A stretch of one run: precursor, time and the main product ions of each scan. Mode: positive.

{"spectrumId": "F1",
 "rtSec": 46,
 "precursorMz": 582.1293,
 "x": [123.0428,127.0376,139.0397,147.0458,165.0556,167.0294,179.0386,180.0368,181.0461,207.0714,231.0673,243.0613,257.0397,258.0543,273.0807,275.0546,279.0200,287.0588,295.0571,303.0592,313.0701,341.0278,347.0443,409.0901,410.0936,431.0811,433.0850,558.0128],
 "rel_int": [23,28,60,29,25,26,20,22,29,21,99,27,48,34,21,38,21,56,51,21,36,20,24,22,21,52,100,38]}

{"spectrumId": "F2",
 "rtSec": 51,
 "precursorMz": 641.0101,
 "x": [252.9347,256.9586,290.9261,342.9839,368.8975,415.9817,435.9756,480.7888,518.0037,540.0081,562.0199,581.9999,582.0260,585.0405,601.9445,602.0214,603.0216,617.9792,622.0306,637.9761],
 "rel_int": [5,5,5,5,5,6,7,5,6,11,8,11,14,6,8,100,14,5,9,7]}

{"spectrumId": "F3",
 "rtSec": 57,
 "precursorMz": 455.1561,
 "x": [107.0494,122.0747,123.0486,129.0674,136.0591,147.1226,147.9890,166.0708,177.9901,181.0614,199.0763,200.0779,201.0561,217.0333,217.1374,239.0710,244.0980,255.0631,343.0865,345.1204,345.2472,349.1063,350.1204,360.3183,362.1227,401.2691],
 "rel_int": [19,3,4,3,3,4,3,3,3,4,100,10,4,3,3,12,3,5,3,3,3,9,3,3,4,3]}

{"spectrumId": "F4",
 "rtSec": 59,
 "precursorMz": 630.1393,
 "x": [129.0554,185.0159,201.0063,203.0229,219.0155,237.0298,287.0419,303.0481,304.0512,324.0258,325.0264,331.0991,332.0976,340.9987,347.0645,365.0817,377.0187,395.0282,396.0269,401.0008,419.0302,445.0471,485.0367,486.0362,487.0817,503.0521,504.0593,622.0377],
 "rel_int": [15,9,15,9,31,10,5,100,14,12,22,95,6,7,7,10,35,16,5,8,21,5,12,6,11,8,6,5]}

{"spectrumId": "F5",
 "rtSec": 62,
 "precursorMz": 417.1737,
 "x": [117.9392,123.1156,146.0642,147.0131,147.0462,208.0343,237.0209,246.0851,255.1127,262.9468,273.0988,273.1240,274.0833,311.1436,336.1080,399.0662,417.1704],
 "rel_int": [7,6,6,6,6,6,6,6,19,6,11,41,6,6,6,6,100]}

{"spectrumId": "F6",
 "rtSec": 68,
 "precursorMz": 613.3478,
 "x": [163.0578,173.1303,232.1351,242.0901,261.0316,294.0054,303.0497,304.8012,318.1251,323.9351,365.1212,369.0965,393.9784,413.1438,438.1651,456.9643,510.9016,613.3445],
 "rel_int": [3,3,3,4,3,3,36,3,3,3,3,3,3,3,3,3,3,100]}

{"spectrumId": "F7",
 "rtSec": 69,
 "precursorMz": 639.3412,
 "x": [150.0918,219.1507,220.1505,222.1137,223.1181,290.9290,291.1732,293.1860,294.1915,315.1471,355.2216,383.2004,439.2737,440.2572,454.0104,457.2774,458.2940,459.2664,518.0028,540.0179,562.0235,582.0068,602.0245,603.0250,621.3392,622.0233,622.3482,639.3346],
 "rel_int": [15,49,12,100,12,11,22,37,13,7,7,7,15,11,7,16,9,7,11,7,7,11,85,9,8,7,7,70]}

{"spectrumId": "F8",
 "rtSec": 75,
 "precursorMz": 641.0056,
 "x": [219.1488,222.0725,222.1109,289.9375,293.1862,294.2038,296.8992,309.9405,337.2082,351.9646,455.9941,457.2791,477.8423,477.9807,499.9892,518.0037,540.0111,541.9999,562.0211,583.0205,597.9659,599.9654,602.0248,603.0337,637.9334,637.9755,638.9877,639.3354],
 "rel_int": [6,6,21,8,21,7,6,8,6,6,8,6,6,7,7,26,7,8,8,10,6,10,100,13,6,11,6,17]}

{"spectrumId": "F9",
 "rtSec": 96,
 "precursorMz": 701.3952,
 "x": [98.9924,169.0385,210.1228,259.0831,287.0954,356.0990,359.0365,371.9937,504.0854,520.2110,539.9997,602.0370,622.0295,643.9479,644.0092,701.3931],
 "rel_int": [6,6,6,6,5,5,7,6,6,5,12,6,11,7,44,100]}

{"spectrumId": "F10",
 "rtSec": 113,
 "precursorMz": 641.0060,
 "x": [163.0431,177.0539,281.0358,303.1743,313.1370,314.9433,335.9007,339.2202,393.9758,398.1544,435.9753,455.9955,461.0652,473.0012,518.0010,538.0203,540.0110,542.0003,579.3117,582.0251,597.9519,602.0229,603.0316,617.9793,619.9852,622.0093],
 "rel_int": [4,4,4,5,4,4,4,4,5,5,6,6,6,5,10,8,4,5,5,12,5,100,15,6,5,6]}

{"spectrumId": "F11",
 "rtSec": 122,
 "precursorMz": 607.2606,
 "x": [96.0884,127.1252,146.0807,161.1337,187.1043,207.1473,211.1463,222.1111,223.1183,233.0913,253.1890,278.1223,293.1892,294.1879,297.0795,339.1985,344.2097,372.1976,384.0396,427.2706,428.2446,435.0887,446.1247,487.8635,510.2679,607.2557],
 "rel_int": [5,5,7,6,5,7,6,60,11,5,6,5,16,6,6,7,6,6,9,9,6,6,8,6,6,100]}

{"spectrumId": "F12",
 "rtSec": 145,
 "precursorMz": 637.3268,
 "x": [123.0791,140.0968,163.0679,227.1488,229.1086,255.1855,303.1368,338.9205,343.1656,344.1712,345.1777,346.1765,347.1740,353.0702,355.1786,394.1025,396.1039,408.2170,422.0421,469.2532,470.2564,512.2266,518.0017,541.7859,599.1105,602.0259,633.8469,637.3210],
 "rel_int": [6,6,7,6,6,6,5,5,42,100,26,8,6,7,7,6,6,5,5,19,11,6,9,6,7,23,6,33]}

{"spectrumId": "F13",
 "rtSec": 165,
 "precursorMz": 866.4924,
 "x": [866.1741,866.4868],
 "rel_int": [1,100]}

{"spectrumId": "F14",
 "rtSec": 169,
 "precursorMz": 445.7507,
 "x": [85.0296,98.0983,128.0695,185.0412,273.2228,380.3364,398.3420,399.3454,400.3497,428.3173,429.3196,430.3306,445.7479],
 "rel_int": [2,7,2,2,2,3,100,32,6,23,6,9,46]}

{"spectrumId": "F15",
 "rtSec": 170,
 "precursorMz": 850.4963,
 "x": [850.4896],
 "rel_int": [100]}

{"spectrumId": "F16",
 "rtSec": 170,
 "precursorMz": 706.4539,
 "x": [151.0336,163.0334,169.0544,170.9983,177.1125,180.0964,199.1224,255.2070,278.9981,327.1881,357.2347,381.1313,389.0521,390.1386,391.4087,398.1642,398.3362,416.2786,416.3563,428.2145,430.3348,431.3424,602.0192,622.0363,644.0170,685.9764,704.4376,706.4516],
 "rel_int": [2,2,1,1,2,2,2,2,1,2,2,1,1,2,2,2,2,2,2,2,2,1,2,2,3,2,36,100]}

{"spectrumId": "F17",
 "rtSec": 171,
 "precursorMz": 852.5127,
 "x": [850.4938,852.5115],
 "rel_int": [4,100]}

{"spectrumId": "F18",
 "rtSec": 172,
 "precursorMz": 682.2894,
 "x": [147.0441,175.0390,177.0534,179.0702,207.0651,208.0686,221.0807,222.0848,403.1412,623.2100,682.2864],
 "rel_int": [9,4,4,11,34,4,100,12,3,7,5]}

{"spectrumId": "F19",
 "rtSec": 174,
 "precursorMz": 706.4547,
 "x": [704.4333,706.4528],
 "rel_int": [1,100]}

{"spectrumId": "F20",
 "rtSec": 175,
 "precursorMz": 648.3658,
 "x": [89.0612,133.0858,134.0876,144.0781,166.0929,177.1124,178.1161,188.1042,221.1402,283.1795,331.1730,375.1985,567.3033,613.3340,645.3479,645.8558,646.3566,648.3613],
 "rel_int": [2,5,1,2,1,4,1,1,2,1,1,1,1,1,2,2,2,100]}

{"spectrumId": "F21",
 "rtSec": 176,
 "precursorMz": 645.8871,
 "x": [89.0598,102.0695,131.0689,133.0860,144.0776,166.0905,175.0959,177.1134,178.1113,188.1059,199.0947,199.1315,221.1386,283.1763,331.1743,349.1869,375.1979,391.1878,523.2711,525.2892,569.3082,644.0112],
 "rel_int": [26,8,7,93,15,20,10,100,9,23,7,8,28,25,9,9,7,7,9,9,8,30]}

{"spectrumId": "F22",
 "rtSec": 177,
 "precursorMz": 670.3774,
 "x": [89.0611,133.0847,144.0781,166.0865,175.1004,177.1117,188.1056,210.1160,221.1397,232.1301,239.1544,283.1827,309.1938,375.2031,477.9928,479.2448,540.0043,602.0107,611.3212,622.0262,623.0345,667.3687,667.8621,668.3740,670.3771],
 "rel_int": [1,5,3,1,2,6,4,2,1,1,1,1,1,1,1,1,1,1,1,1,2,2,3,3,100]}

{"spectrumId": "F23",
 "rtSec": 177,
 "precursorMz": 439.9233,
 "x": [87.0428,89.0602,102.0653,131.0698,133.0858,177.0525,177.1095,221.1400,222.1416,239.1483,251.0818,287.1492,305.1545,315.2359,331.1695,347.1627,349.1873,391.1888,393.2049,437.2371,438.2289],
 "rel_int": [14,61,12,20,100,9,52,16,10,11,9,20,17,9,10,9,40,17,33,54,12]}

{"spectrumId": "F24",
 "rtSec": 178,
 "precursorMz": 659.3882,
 "x": [87.0452,89.0607,117.0928,124.0816,131.0715,133.0860,134.0879,144.0753,166.0901,175.0975,177.1134,178.1148,199.0940,210.1176,221.1409,222.1432,265.1627,283.1744,287.1450,309.1831,331.1722,419.2182,437.2343,463.2518,595.3350,611.3275,613.3354,655.3439],
 "rel_int": [6,19,5,4,5,100,5,5,6,7,60,4,7,4,18,4,6,12,6,5,6,4,6,5,5,5,5,5]}

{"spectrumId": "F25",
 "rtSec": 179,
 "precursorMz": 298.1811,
 "x": [124.0746,126.0918,134.0934,150.0926,152.0694,160.0752,166.0866,167.0886,178.0882,180.1050,197.1122,198.1166,211.1238,212.1308,213.1392,225.1088,225.1393,226.1425,227.1554,241.1646,257.1313,269.1355,270.1388,271.1397,272.1480,284.1619,285.1611,286.1592],
 "rel_int": [23,27,12,9,31,23,78,11,31,34,10,15,27,32,43,10,52,14,22,10,11,9,12,18,19,13,100,30]}

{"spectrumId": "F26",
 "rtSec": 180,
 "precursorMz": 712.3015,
 "x": [147.0434,175.0395,179.0709,207.0656,208.0678,251.0913,252.0947,403.1334,653.2249,712.2953],
 "rel_int": [3,3,6,22,3,100,10,2,3,5]}

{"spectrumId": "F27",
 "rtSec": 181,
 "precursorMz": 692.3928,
 "x": [89.0614,133.0862,144.0771,166.0886,177.1121,188.1030,210.1155,221.1371,689.3807,689.8820,690.3848,692.3873],
 "rel_int": [1,3,3,2,2,1,1,1,2,2,1,100]}

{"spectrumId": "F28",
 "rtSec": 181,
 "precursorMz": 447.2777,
 "x": [87.0425,89.0586,102.0653,113.0553,124.0838,128.0637,131.0660,133.0849,134.0854,146.0593,147.1176,159.1115,177.1125,178.1123,179.0953,189.0427,195.1198,221.1460,239.1460,248.1061,273.2204,274.2304,277.1378,324.1514,325.1542,430.3339,431.3344,445.1311],
 "rel_int": [11,43,6,6,6,8,7,95,5,5,8,5,36,6,7,5,7,5,10,6,11,6,5,13,6,100,21,6]}

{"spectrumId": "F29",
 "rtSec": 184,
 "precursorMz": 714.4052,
 "x": [89.0614,133.0865,144.0780,166.0908,177.1122,188.1038,221.1407,283.1758,711.3958,711.8990,712.3968,712.9001,714.4012],
 "rel_int": [1,5,3,2,4,1,1,1,2,2,2,1,100]}

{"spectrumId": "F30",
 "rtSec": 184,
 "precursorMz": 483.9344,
 "x": [89.0608,133.0856,138.0334,144.0778,166.0906,177.1118,181.0381,196.0862,199.0936,207.0549,218.0985,233.0690,240.1132,251.0809,277.0961,321.1230,331.1698,481.9257,482.2615,483.9301],
 "rel_int": [11,45,11,19,12,52,15,15,13,20,13,23,13,35,29,17,13,39,49,100]}

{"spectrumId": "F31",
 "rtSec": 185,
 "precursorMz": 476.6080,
 "x": [89.0609,90.0616,133.0856,144.0762,152.0613,163.0294,177.0553,177.1121,178.1159,196.0853,199.0939,207.0527,221.1371,233.0688,243.1209,251.0796,277.0953,283.1777,287.1439,321.1208,391.1878,393.2125,419.2200,435.2211,437.2222,442.0965],
 "rel_int": [28,8,100,7,7,12,6,65,13,13,6,11,14,15,8,12,15,11,10,10,8,9,8,8,10,8]}

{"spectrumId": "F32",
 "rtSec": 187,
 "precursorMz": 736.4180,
 "x": [89.0584,133.0853,144.0791,166.0898,177.1118,188.1030,210.1162,221.1406,232.1278,701.3909,733.4089,733.9153,734.4139,734.9036,736.4152],
 "rel_int": [1,5,3,2,4,2,1,1,1,1,3,2,1,1,100]}

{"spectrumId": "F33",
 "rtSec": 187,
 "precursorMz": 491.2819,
 "x": [89.0598,133.0861,144.0787,152.0606,166.0892,174.0734,177.1118,178.1146,196.0880,199.0942,207.0506,218.0985,221.1360,233.0680,251.0795,277.0935,283.1734,305.1564,331.1719,375.1993,391.1883,419.2271,435.2179,437.2385,481.2630],
 "rel_int": [31,100,12,11,11,12,69,9,11,12,9,8,28,16,9,14,7,7,12,10,7,7,7,10,17]}

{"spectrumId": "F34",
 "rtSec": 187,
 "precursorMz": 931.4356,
 "x": [147.0439,148.0459,150.0922,219.1494,220.1536,222.1126,223.1165,291.1727,293.1029,293.1854,294.1883,383.1996,401.2095,439.2724,440.2620,441.2692,457.2809,458.2855,512.2709,603.3130,621.3270,622.3322,623.3288,639.3382,640.3384,641.3419,785.3988,931.4320],
 "rel_int": [20,3,3,30,4,43,3,19,17,32,9,3,3,18,6,2,10,3,3,7,28,15,3,57,24,5,3,100]}

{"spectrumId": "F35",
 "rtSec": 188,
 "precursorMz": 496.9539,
 "x": [89.0597,102.0681,133.0859,138.0329,144.0778,146.0929,177.1112,221.1362,233.0695,243.1265,251.0827,277.0958,287.1473,305.1570,349.1805,375.1974,393.2082,419.2244,437.2350,479.2446,481.2634],
 "rel_int": [30,17,100,12,10,11,80,16,10,8,14,14,8,14,15,8,27,11,24,9,28]}

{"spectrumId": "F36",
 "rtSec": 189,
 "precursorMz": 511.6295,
 "x": [89.0602,133.0856,144.0771,147.0404,166.0917,174.0742,177.1131,188.1028,196.0882,207.0547,218.1012,221.1399,233.0671,251.0814,277.0952],
 "rel_int": [22,100,52,15,14,18,70,22,20,20,16,16,21,42,39]}

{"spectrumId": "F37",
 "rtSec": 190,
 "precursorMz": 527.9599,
 "x": [89.0604,133.0860,144.0771,166.0907,177.1127,188.1042,199.0951,207.0536,221.1402,251.0804,277.0960,525.9522,526.2852,527.9567],
 "rel_int": [3,11,6,5,9,4,2,3,4,3,3,27,26,100]}

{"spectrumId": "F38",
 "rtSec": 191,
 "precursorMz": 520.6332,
 "x": [89.0606,133.0856,144.0770,152.0598,166.0900,174.0721,177.1115,178.1163,188.1040,196.0838,199.0915,210.1166,221.1402,277.0968,283.1766,287.1459,349.1833,393.2084,435.2190,437.2334,481.2608],
 "rel_int": [30,100,32,17,27,21,85,10,27,9,9,11,26,10,12,10,10,11,9,11,14]}

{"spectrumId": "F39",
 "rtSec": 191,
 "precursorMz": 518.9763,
 "x": [89.0591,102.0666,133.0857,134.0892,139.0527,144.0776,152.0600,166.0901,174.0725,177.1123,178.1145,188.1031,196.0865,199.0941,218.0990,221.1373,251.0820,277.0970,283.1745,287.1474,331.1741,375.1971,393.2106,419.2246,437.2339,481.2608],
 "rel_int": [18,9,100,9,10,34,14,21,15,88,8,17,12,8,10,27,9,10,10,10,9,9,11,10,11,17]}

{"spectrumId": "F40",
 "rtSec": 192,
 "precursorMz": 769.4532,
 "x": [87.0416,89.0603,117.0924,131.0725,133.0851,134.0891,144.0769,159.1009,166.0880,175.0986,177.0522,177.1111,178.1193,188.1008,199.0960,200.0943,221.1411,283.1754,309.1904,418.2383,463.2526,481.2665,523.2689,567.2867,568.3382,683.3712,745.4227,746.4268],
 "rel_int": [11,33,16,6,100,14,6,8,6,12,6,98,13,9,10,6,45,24,6,6,9,9,6,10,6,12,6,8]}

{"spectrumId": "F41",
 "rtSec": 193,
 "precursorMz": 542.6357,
 "x": [89.0595,133.0858,144.0771,166.0898,177.1111,188.1041,207.0538,210.1181,221.1386,233.0698,251.0803,277.0952,540.6269,540.9614,542.6319],
 "rel_int": [3,10,7,5,10,5,2,2,3,2,3,2,26,28,100]}

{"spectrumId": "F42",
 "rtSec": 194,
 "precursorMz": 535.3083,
 "x": [89.0604,102.0677,131.0678,133.0858,134.0899,144.0773,152.0604,166.0897,174.0726,175.0963,177.1126,178.1143,188.1029,196.0852,199.0924,221.1396,277.0963,283.1750,287.1431,349.1800,391.1939,393.2099,437.2389,481.2601,525.2844],
 "rel_int": [27,8,8,100,10,34,11,20,16,8,85,9,18,10,13,22,12,14,8,9,12,11,9,9,14]}

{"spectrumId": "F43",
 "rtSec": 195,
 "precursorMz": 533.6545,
 "x": [87.0464,89.0602,102.0677,117.0921,124.0811,131.0695,133.0858,134.0888,144.0780,152.0627,166.0857,174.0712,177.1119,178.1137,188.1033,199.0919,221.1374,251.0806,277.0993,283.1756,331.1644,349.1787,393.2098,419.2244,435.2141,437.2349,481.2638,525.2891],
 "rel_int": [10,31,13,6,10,6,100,7,10,8,7,5,67,10,5,5,16,6,6,9,5,7,7,6,6,9,7,9]}

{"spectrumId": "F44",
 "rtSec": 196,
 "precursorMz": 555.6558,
 "x": [89.0598,133.0855,138.0317,144.0772,166.0903,177.1117,188.1039,210.1142,221.1388,251.0799,277.0943],
 "rel_int": [22,100,14,68,58,82,37,20,36,15,18]}

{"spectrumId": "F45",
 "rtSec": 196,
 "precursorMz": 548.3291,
 "x": [89.0601,102.0690,131.0700,133.0857,134.0884,139.0494,144.0771,166.0896,174.0745,175.0952,177.1126,178.1146,188.1045,196.0863,199.0943,218.0992,221.1380,232.1293,265.1653,283.1764,349.1833,375.1993,393.2100,435.2198,437.2330,481.2596,507.2738,525.2874],
 "rel_int": [21,7,6,100,6,6,18,13,10,6,69,6,14,7,7,7,21,6,6,13,6,10,7,7,6,10,7,10]}

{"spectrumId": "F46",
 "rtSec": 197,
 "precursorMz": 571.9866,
 "x": [89.0604,133.0858,144.0772,166.0900,177.1121,188.1029,210.1159,221.1373,232.1298,251.0815,277.0970,569.3144,569.9767,570.3114,571.9816],
 "rel_int": [2,9,7,5,8,5,2,3,2,2,2,2,21,20,100]}

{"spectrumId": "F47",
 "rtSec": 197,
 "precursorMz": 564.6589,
 "x": [89.0607,102.0694,131.0685,133.0858,144.0772,146.0946,152.0561,166.0906,174.0716,177.1120,188.1034,196.0862,199.0930,210.1166,221.1382,265.1637,283.1738,287.1465,375.1975,393.2083,419.2241,437.2347,463.2496,481.2626,525.2889],
 "rel_int": [19,8,8,100,43,9,12,35,9,80,30,13,10,16,29,8,9,9,9,12,9,8,8,8,10]}

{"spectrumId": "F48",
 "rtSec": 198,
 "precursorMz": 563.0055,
 "x": [89.0601,131.0692,133.0857,144.0769,152.0591,166.0899,174.0740,177.1122,178.1154,188.1032,196.0882,199.0945,210.1163,221.1371,243.1213,265.1646,283.1760,331.1708,375.1983,435.2195,437.2351,463.2525,481.2592,525.2805],
 "rel_int": [25,7,100,41,8,30,12,72,8,32,7,10,12,28,8,8,11,8,7,7,7,7,8,10]}

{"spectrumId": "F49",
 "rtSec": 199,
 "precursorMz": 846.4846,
 "x": [89.0632,122.0611,129.1014,131.0697,133.0867,144.0795,146.0902,166.0913,175.0928,177.1111,178.1142,180.0997,188.1026,210.1144,221.1372,283.1737,309.1934,523.2816,611.3237,701.3978,746.4167,815.4653,833.4805,843.4560,843.4967,843.9833,844.4589,846.4792],
 "rel_int": [3,3,2,2,24,5,3,3,2,10,3,3,5,5,9,4,4,2,2,2,2,2,4,3,3,5,4,100]}

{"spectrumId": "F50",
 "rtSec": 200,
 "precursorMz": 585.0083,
 "x": [89.0599,133.0859,144.0774,166.0904,177.1124,188.1041,196.0856,199.0954,210.1169,221.1360,232.1316],
 "rel_int": [19,100,68,51,83,35,12,12,23,26,18]}

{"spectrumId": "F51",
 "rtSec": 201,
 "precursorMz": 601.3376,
 "x": [133.0861,144.0776,166.0906,177.1126,188.1035,199.0951,210.1169,221.1389,232.1280,277.0942,599.3291,599.6613,601.3337],
 "rel_int": [12,8,7,9,6,1,3,4,3,1,15,15,100]}

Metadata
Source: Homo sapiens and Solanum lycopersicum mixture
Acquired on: maXis
Sample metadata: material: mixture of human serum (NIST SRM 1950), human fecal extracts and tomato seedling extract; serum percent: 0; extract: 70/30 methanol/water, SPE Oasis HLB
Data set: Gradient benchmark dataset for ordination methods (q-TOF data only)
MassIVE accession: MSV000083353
